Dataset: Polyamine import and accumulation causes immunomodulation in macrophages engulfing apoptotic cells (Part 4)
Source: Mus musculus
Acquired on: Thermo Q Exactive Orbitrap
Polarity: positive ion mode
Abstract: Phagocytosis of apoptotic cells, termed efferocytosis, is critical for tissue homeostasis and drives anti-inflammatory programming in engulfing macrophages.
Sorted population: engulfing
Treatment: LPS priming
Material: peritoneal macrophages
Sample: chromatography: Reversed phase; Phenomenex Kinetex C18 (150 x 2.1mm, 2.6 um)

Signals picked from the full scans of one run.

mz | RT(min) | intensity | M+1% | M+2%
115.964 | 4.25 | 1.4e6 | - | -
225.007 | 4.25 | 1.2e5 | - | -
169.990 | 4.25 | 3.3e5 | - | -
173.001 | 4.25 | 3.2e5 | - | -
248.901 | 4.25 | 1.3e5 | - | -
308.857 | 4.25 | 1.2e5 | - | -
182.977 | 4.26 | 6.6e5 | - | -
271.916 | 4.26 | 5.6e5 | - | -
218.033 | 4.26 | 1.6e5 | - | -
128.971 | 4.26 | 1.4e5 | - | -
110.016 | 4.26 | 1.3e6 | - | -
154.985 | 4.26 | 6.9e5 | - | -
182.995 | 4.26 | 5.9e5 | - | -
285.893 | 4.26 | 2.9e5 | - | -
316.914 | 4.26 | 2.2e5 | - | -
424.948 | 4.26 | 1.5e5 | - | -
332.922 | 4.26 | 1.3e5 | - | -
195.123 | 4.26 | 1.2e5 | - | -
383.921 | 4.26 | 1.1e5 | - | -
68.994 | 4.27 | 1.6e6 | - | -
125.964 | 4.27 | 3.9e5 | - | -
155.974 | 4.27 | 2.9e5 | - | -
103.032 | 4.27 | 1.3e5 | - | -
191.971 | 4.27 | 4.8e5 | - | -
83.064 | 4.27 | 3.3e5 | - | -
246.861 | 4.27 | 2.1e5 | - | -
160.965 | 4.27 | 1.7e5 | - | -
191.001 | 4.27 | 1.6e5 | - | -
316.890 | 4.27 | 1.3e5 | - | -
109.516 | 4.27 | 1.3e5 | - | -
125.096 | 4.27 | 1.0e5 | - | -
153.959 | 4.27 | 1.0e5 | - | -
170.985 | 4.28 | 1.6e6 | - | -
100.932 | 4.28 | 2.9e5 | - | -
182.996 | 4.28 | 2.8e5 | - | -
259.894 | 4.28 | 2.4e5 | - | -
99.514 | 4.28 | 2.3e5 | - | -
396.902 | 4.28 | 2.0e5 | - | -
141.952 | 4.28 | 1.9e5 | - | -
124.039 | 4.28 | 1.1e5 | - | -
99.013 | 4.29 | 1.3e6 | - | -
138.980 | 4.29 | 2.0e5 | - | -
333.930 | 4.29 | 1.8e5 | - | -
163.984 | 4.29 | 1.8e5 | - | -
147.530 | 4.29 | 1.5e5 | - | -
145.954 | 4.29 | 1.5e5 | - | -
144.102 | 4.29 | 1.3e5 | - | -
235.000 | 4.29 | 1.0e5 | - | -
105.017 | 4.30 | 1.7e5 | - | -
286.891 | 4.30 | 1.7e5 | - | -
417.845 | 4.30 | 1.4e5 | - | -
184.181 | 4.30 | 1.4e5 | - | -
260.924 | 4.30 | 1.3e5 | - | -
104.512 | 4.30 | 1.3e5 | - | -
95.044 | 4.30 | 1.3e5 | - | -
289.926 | 4.30 | 1.2e5 | - | -
113.968 | 4.31 | 3.7e5 | - | -
130.977 | 4.31 | 2.3e5 | - | -
129.091 | 4.31 | 1.2e5 | - | -
82.023 | 4.31 | 1.1e5 | - | -
114.964 | 4.31 | 9.8e5 | - | -
72.938 | 4.31 | 9.0e5 | - | -
90.507 | 4.31 | 7.9e5 | - | -
288.890 | 4.31 | 1.5e5 | - | -
108.015 | 4.31 | 1.3e5 | - | -
102.128 | 4.31 | 1.2e5 | - | -
213.946 | 4.31 | 1.0e5 | - | -
138.067 | 4.31 | 1.0e5 | - | -
277.859 | 4.32 | 1.4e5 | - | -
486.959 | 4.32 | 1.2e5 | - | -
131.979 | 4.32 | 1.1e5 | - | -
112.967 | 4.32 | 1.2e6 | - | -
183.985 | 4.32 | 5.0e5 | - | -
113.108 | 4.32 | 4.8e5 | - | -
132.978 | 4.32 | 3.0e5 | - | -
98.016 | 4.32 | 2.8e5 | - | -
193.930 | 4.32 | 2.0e5 | - | -
141.952 | 4.32 | 1.9e5 | - | -
165.994 | 4.32 | 1.0e5 | - | -
113.007 | 4.33 | 4.0e5 | - | -
89.003 | 4.33 | 1.3e5 | - | -
94.504 | 4.33 | 2.0e5 | - | -
172.996 | 4.33 | 1.8e5 | - | -
114.961 | 4.33 | 1.7e5 | - | -
101.509 | 4.33 | 1.3e5 | - | -
112.510 | 4.33 | 1.1e5 | - | -
157.086 | 4.33 | 9.2e4 | - | -
68.994 | 4.34 | 1.3e6 | - | -
99.011 | 4.34 | 7.5e5 | - | -
138.028 | 4.34 | 3.9e5 | - | -
90.092 | 4.34 | 3.5e5 | - | -
110.029 | 4.34 | 1.7e5 | - | -
139.963 | 4.34 | 1.2e6 | - | -
129.979 | 4.34 | 8.1e5 | - | -
140.962 | 4.34 | 5.1e5 | - | -
305.899 | 4.34 | 5.0e5 | - | -
159.965 | 4.34 | 3.6e5 | - | -
256.002 | 4.34 | 3.1e5 | - | -
77.002 | 4.34 | 1.7e5 | - | -
290.912 | 4.34 | 1.7e5 | - | -
331.915 | 4.34 | 1.2e5 | - | -
73.085 | 4.34 | 1.1e5 | - | -
117.960 | 4.35 | 6.4e5 | - | -
107.518 | 4.35 | 5.2e5 | - | -
289.926 | 4.35 | 1.4e5 | - | -
195.123 | 4.35 | 8.6e4 | - | -
105.520 | 4.35 | 2.4e5 | - | -
182.978 | 4.37 | 5.9e5 | - | -
116.018 | 4.37 | 1.7e5 | - | -
102.031 | 4.37 | 1.0e5 | - | -
140.991 | 4.37 | 9.0e4 | - | -
113.960 | 4.37 | 3.9e5 | - | -
104.512 | 4.37 | 1.1e5 | - | -
81.521 | 4.38 | 1.5e6 | - | -
158.972 | 4.38 | 3.3e5 | - | -
113.968 | 4.38 | 3.2e5 | - | -
160.969 | 4.38 | 2.2e5 | - | -
155.002 | 4.38 | 1.3e5 | - | -
286.891 | 4.38 | 1.3e5 | - | -
137.000 | 4.38 | 1.2e5 | - | -
295.870 | 4.38 | 1.2e5 | - | -
145.929 | 4.38 | 1.1e5 | - | -
78.501 | 4.38 | 1.1e5 | - | -
167.042 | 4.38 | 1.0e5 | - | -
260.924 | 4.38 | 1.0e5 | - | -
168.990 | 4.38 | 9.8e4 | - | -
123.081 | 4.38 | 8.3e4 | - | -
238.927 | 4.38 | 8.2e4 | - | -
98.509 | 4.38 | 4.8e5 | - | -
182.977 | 4.39 | 4.3e5 | - | -
202.975 | 4.39 | 1.7e5 | - | -
184.181 | 4.39 | 9.3e4 | - | -
140.082 | 4.40 | 1.2e5 | - | -
157.122 | 4.40 | 1.2e5 | - | -
215.983 | 4.40 | 1.8e5 | - | -
124.039 | 4.40 | 1.4e5 | - | -
102.128 | 4.40 | 1.2e5 | - | -
119.957 | 4.40 | 1.2e5 | - | -
99.516 | 4.40 | 1.1e5 | - | -
124.978 | 4.40 | 9.5e4 | - | -
85.040 | 4.40 | 9.0e4 | - | -
120.081 | 4.40 | 8.0e4 | - | -
142.962 | 4.41 | 6.0e5 | - | -
143.975 | 4.41 | 1.2e5 | - | -
125.972 | 4.41 | 1.1e5 | - | -
156.102 | 4.41 | 1.0e5 | - | -
125.060 | 4.41 | 9.1e4 | - | -
114.972 | 4.41 | 4.2e5 | - | -
141.139 | 4.41 | 1.8e5 | - | -
176.952 | 4.41 | 1.1e5 | - | -
218.033 | 4.41 | 1.1e5 | - | -
139.112 | 4.41 | 1.0e5 | - | -
113.970 | 4.41 | 9.7e4 | - | -
155.081 | 4.41 | 9.6e4 | - | -
166.097 | 4.41 | 9.4e4 | - | -
142.959 | 4.42 | 4.1e5 | - | -
100.014 | 4.42 | 2.0e5 | - | -
138.495 | 4.42 | 1.5e5 | - | -
128.971 | 4.42 | 1.1e5 | - | -
114.519 | 4.42 | 9.0e4 | - | -
102.038 | 4.42 | 8.0e4 | - | -
113.961 | 4.42 | 3.0e5 | - | -
141.953 | 4.42 | 1.4e5 | - | -
181.996 | 4.42 | 1.2e5 | - | -
119.082 | 4.42 | 8.0e4 | - | -
250.147 | 4.43 | 9.9e4 | - | -
195.122 | 4.43 | 8.8e4 | - | -
192.979 | 4.43 | 1.0e6 | - | -
103.510 | 4.43 | 5.4e5 | - | -
132.975 | 4.43 | 3.1e5 | - | -
174.976 | 4.43 | 2.2e5 | - | -
135.970 | 4.43 | 1.8e5 | - | -
234.006 | 4.43 | 9.1e4 | - | -
153.055 | 4.43 | 8.6e4 | - | -
110.017 | 4.44 | 4.2e5 | - | -
187.959 | 4.44 | 1.5e5 | - | -
106.012 | 4.44 | 1.1e5 | - | -
159.976 | 4.44 | 9.2e4 | - | -
184.181 | 4.44 | 8.5e4 | - | -
126.066 | 4.44 | 8.1e4 | - | -
289.888 | 4.44 | 7.5e4 | - | -
190.979 | 4.45 | 1.1e5 | - | -
194.117 | 4.45 | 1.0e5 | - | -
211.940 | 4.45 | 1.0e5 | - | -
302.914 | 4.45 | 9.9e4 | - | -
130.041 | 4.45 | 9.1e4 | - | -
112.520 | 4.45 | 2.6e5 | - | -
168.990 | 4.45 | 8.7e4 | - | -
112.956 | 4.46 | 1.2e5 | - | -
143.963 | 4.46 | 8.8e4 | - | -
112.510 | 4.46 | 1.3e5 | - | -
124.039 | 4.46 | 1.2e5 | - | -
127.023 | 4.46 | 1.1e5 | - | -
68.994 | 4.47 | 7.0e5 | - | -
277.964 | 4.47 | 1.1e5 | - | -
331.915 | 4.47 | 7.6e4 | - | -
177.979 | 4.47 | 3.9e5 | - | -
113.960 | 4.47 | 3.7e5 | - | -
141.952 | 4.47 | 1.4e5 | - | -
143.154 | 4.47 | 1.2e5 | - | -
140.982 | 4.47 | 1.1e5 | - | -
118.968 | 4.47 | 9.4e4 | - | -
124.978 | 4.47 | 8.9e4 | - | -
125.972 | 4.47 | 8.4e4 | - | -
155.070 | 4.47 | 8.1e4 | - | -
137.000 | 4.47 | 7.0e4 | - | -
114.022 | 4.48 | 2.0e5 | - | -
218.983 | 4.48 | 9.9e4 | - | -
143.107 | 4.48 | 9.6e4 | - | -
158.954 | 4.48 | 8.9e4 | - | -
126.990 | 4.48 | 8.5e4 | - | -
87.005 | 4.48 | 7.2e5 | - | -
113.961 | 4.48 | 2.8e5 | - | -
110.027 | 4.48 | 9.8e4 | - | -
347.012 | 4.49 | 8.3e4 | - | -
132.004 | 4.49 | 8.0e4 | - | -
179.063 | 4.49 | 6.6e4 | - | -
68.994 | 4.50 | 5.8e5 | - | -
172.996 | 4.50 | 1.5e5 | - | -
182.950 | 4.50 | 1.1e5 | - | -
108.507 | 4.51 | 8.0e4 | - | -
195.123 | 4.51 | 8.6e4 | - | -
248.900 | 4.51 | 7.9e4 | - | -
228.232 | 4.51 | 7.9e4 | - | -
169.086 | 4.51 | 7.3e4 | - | -
135.066 | 4.51 | 6.5e4 | - | -
115.964 | 4.52 | 1.4e6 | - | -
102.128 | 4.52 | 1.0e5 | - | -
226.974 | 4.52 | 7.5e4 | - | -
160.984 | 4.52 | 6.2e4 | - | -
149.940 | 4.53 | 9.3e5 | - | -
160.972 | 4.53 | 3.3e5 | - | -
113.968 | 4.53 | 2.8e5 | - | -
112.520 | 4.53 | 1.6e5 | - | -
163.984 | 4.53 | 9.1e4 | - | -
132.048 | 4.53 | 8.5e4 | - | -
130.041 | 4.53 | 7.8e4 | - | -
175.090 | 4.53 | 7.7e4 | - | -
103.032 | 4.53 | 7.2e4 | - | -
302.914 | 4.53 | 7.1e4 | - | -
126.066 | 4.54 | 8.3e4 | - | -
98.509 | 4.55 | 3.0e5 | - | -
283.262 | 4.55 | 9.6e4 | - | -
112.515 | 4.55 | 8.9e4 | - | -
115.039 | 4.55 | 8.3e4 | - | -
71.061 | 4.55 | 7.7e4 | - | -
181.122 | 4.55 | 7.2e4 | - | -
136.112 | 4.55 | 7.2e4 | - | -
228.007 | 4.55 | 7.2e4 | - | -
112.051 | 4.55 | 6.5e4 | - | -
115.964 | 4.56 | 1.3e6 | - | -
107.529 | 4.56 | 1.1e5 | - | -
90.009 | 4.56 | 2.3e5 | - | -
142.123 | 4.56 | 5.7e4 | - | -
82.023 | 4.57 | 7.8e4 | - | -
128.019 | 4.57 | 8.4e4 | - | -
218.033 | 4.57 | 7.0e4 | - | -
96.045 | 4.58 | 7.7e4 | - | -
161.973 | 4.58 | 7.1e4 | - | -
153.127 | 4.58 | 5.7e4 | - | -
114.022 | 4.59 | 1.8e5 | - | -
141.964 | 4.59 | 1.4e5 | - | -
131.979 | 4.59 | 1.0e5 | - | -
168.990 | 4.59 | 8.2e4 | - | -
145.049 | 4.59 | 6.9e4 | - | -
108.518 | 4.60 | 3.6e5 | - | -
122.068 | 4.60 | 1.0e5 | - | -
179.493 | 4.60 | 8.9e4 | - | -
250.147 | 4.60 | 7.2e4 | - | -
77.002 | 4.60 | 6.6e4 | - | -
108.959 | 4.60 | 1.7e5 | - | -
187.964 | 4.60 | 1.4e5 | - | -
102.067 | 4.60 | 1.0e5 | - | -
331.915 | 4.60 | 9.6e4 | - | -
320.883 | 4.60 | 8.9e4 | - | -
235.959 | 4.60 | 8.6e4 | - | -
112.510 | 4.60 | 8.6e4 | - | -
172.996 | 4.60 | 8.4e4 | - | -
114.075 | 4.60 | 8.2e4 | - | -
303.920 | 4.60 | 7.9e4 | - | -
156.984 | 4.60 | 7.8e4 | - | -
132.004 | 4.60 | 7.7e4 | - | -
85.048 | 4.60 | 7.1e4 | - | -
157.974 | 4.61 | 7.6e5 | - | -
141.952 | 4.61 | 1.2e5 | - | -
123.117 | 4.61 | 7.5e4 | - | -
108.507 | 4.61 | 7.4e4 | - | -
126.078 | 4.61 | 5.6e4 | - | -
115.964 | 4.61 | 1.2e6 | - | -
113.970 | 4.61 | 8.5e4 | - | -
239.000 | 4.61 | 7.9e4 | - | -
190.984 | 4.61 | 7.1e4 | - | -
136.112 | 4.61 | 6.6e4 | - | -
90.009 | 4.62 | 2.1e5 | - | -
97.029 | 4.62 | 8.0e4 | - | -
99.081 | 4.62 | 6.5e4 | - | -
107.951 | 4.63 | 7.5e4 | - | -
154.985 | 4.63 | 1.1e5 | - | -
118.943 | 4.64 | 2.2e5 | - | -
94.006 | 4.64 | 7.7e4 | - | -
129.102 | 4.64 | 6.4e4 | - | -
136.953 | 4.64 | 1.3e5 | - | -
129.055 | 4.64 | 7.7e4 | - | -
113.969 | 4.64 | 7.3e4 | - | -
139.087 | 4.64 | 7.0e4 | - | -
275.888 | 4.64 | 6.9e4 | - | -
173.956 | 4.65 | 8.2e4 | - | -
184.989 | 4.65 | 7.9e4 | - | -
158.154 | 4.65 | 7.0e4 | - | -
151.097 | 4.65 | 6.9e4 | - | -
74.024 | 4.65 | 6.6e4 | - | -
113.961 | 4.66 | 2.2e5 | - | -
110.017 | 4.66 | 2.1e5 | - | -
347.012 | 4.66 | 7.2e4 | - | -
226.011 | 4.66 | 6.8e4 | - | -
151.937 | 4.66 | 3.3e5 | - | -
90.948 | 4.66 | 2.9e5 | - | -
113.960 | 4.66 | 2.3e5 | - | -
90.009 | 4.66 | 1.9e5 | - | -
141.953 | 4.66 | 1.5e5 | - | -
289.926 | 4.66 | 8.2e4 | - | -
227.200 | 4.66 | 8.0e4 | - | -
235.959 | 4.66 | 7.6e4 | - | -
119.086 | 4.66 | 7.6e4 | - | -
136.112 | 4.66 | 7.3e4 | - | -
138.055 | 4.66 | 6.9e4 | - | -
183.101 | 4.66 | 6.1e4 | - | -
173.977 | 4.67 | 8.4e4 | - | -
222.112 | 4.67 | 6.5e4 | - | -
113.968 | 4.67 | 1.9e5 | - | -
98.517 | 4.67 | 1.2e5 | - | -
181.994 | 4.67 | 8.3e4 | - | -
114.022 | 4.69 | 1.1e5 | - | -
123.117 | 4.69 | 6.0e4 | - | -
119.037 | 4.69 | 8.1e4 | - | -
125.961 | 4.69 | 7.1e4 | - | -
110.016 | 4.71 | 1.5e5 | - | -
114.022 | 4.72 | 1.3e5 | - | -
141.964 | 4.72 | 1.2e5 | - | -
161.973 | 4.72 | 6.3e4 | - | -
151.075 | 4.72 | 6.0e4 | - | -
158.154 | 4.73 | 7.8e4 | - | -
95.086 | 4.73 | 7.4e4 | - | -
109.065 | 4.73 | 6.1e4 | - | -
69.071 | 4.73 | 5.6e4 | - | -
112.520 | 4.74 | 1.3e5 | - | -
110.025 | 4.74 | 7.7e4 | - | -
112.510 | 4.74 | 7.6e4 | - | -
283.263 | 4.74 | 7.3e4 | - | -
113.969 | 4.74 | 7.0e4 | - | -
107.951 | 4.74 | 6.6e4 | - | -
141.953 | 4.74 | 9.3e4 | - | -
153.956 | 4.74 | 8.2e4 | - | -
85.048 | 4.74 | 6.7e4 | - | -
145.097 | 4.74 | 6.5e4 | - | -
248.900 | 4.74 | 6.5e4 | - | -
102.038 | 4.74 | 5.5e4 | - | -
218.984 | 4.75 | 7.7e4 | - | -
130.041 | 4.75 | 6.7e4 | - | -
125.973 | 4.75 | 6.7e4 | - | -
190.979 | 4.75 | 5.9e4 | - | -
90.009 | 4.75 | 1.3e5 | - | -
182.978 | 4.76 | 1.4e5 | - | -
110.017 | 4.76 | 1.3e5 | - | -
349.017 | 4.76 | 6.8e4 | - | -
173.956 | 4.77 | 7.6e4 | - | -
277.965 | 4.77 | 6.8e4 | - | -
486.959 | 4.77 | 6.2e4 | - | -
142.123 | 4.77 | 6.6e4 | - | -
181.993 | 4.77 | 5.1e4 | - | -
128.971 | 4.78 | 6.4e4 | - | -
331.915 | 4.78 | 6.1e4 | - | -
102.031 | 4.78 | 5.6e4 | - | -
114.021 | 4.78 | 1.1e5 | - | -
197.153 | 4.78 | 5.8e4 | - | -
136.062 | 4.78 | 5.7e4 | - | -
99.514 | 4.79 | 9.3e4 | - | -
104.524 | 4.79 | 6.2e4 | - | -
222.112 | 4.79 | 5.7e4 | - | -
114.022 | 4.79 | 1.1e5 | - | -
141.979 | 4.79 | 9.7e4 | - | -
113.096 | 4.79 | 5.8e4 | - | -
241.216 | 4.79 | 5.5e4 | - | -
115.039 | 4.80 | 8.2e4 | - | -
170.488 | 4.81 | 5.5e4 | - | -
107.951 | 4.82 | 6.6e4 | - | -
113.960 | 4.82 | 1.4e5 | - | -
167.982 | 4.82 | 6.0e4 | - | -
113.035 | 4.83 | 5.8e4 | - | -
131.534 | 4.83 | 5.3e4 | - | -
209.153 | 4.83 | 7.1e4 | - | -
190.979 | 4.83 | 5.3e4 | - | -
170.081 | 4.83 | 4.4e4 | - | -
154.996 | 4.85 | 8.8e4 | - | -
276.026 | 4.85 | 8.3e4 | - | -
203.139 | 4.85 | 8.2e4 | - | -
199.132 | 4.85 | 6.5e4 | - | -
89.009 | 4.85 | 6.0e4 | - | -
115.980 | 4.85 | 6.3e4 | - | -
151.075 | 4.85 | 5.8e4 | - | -
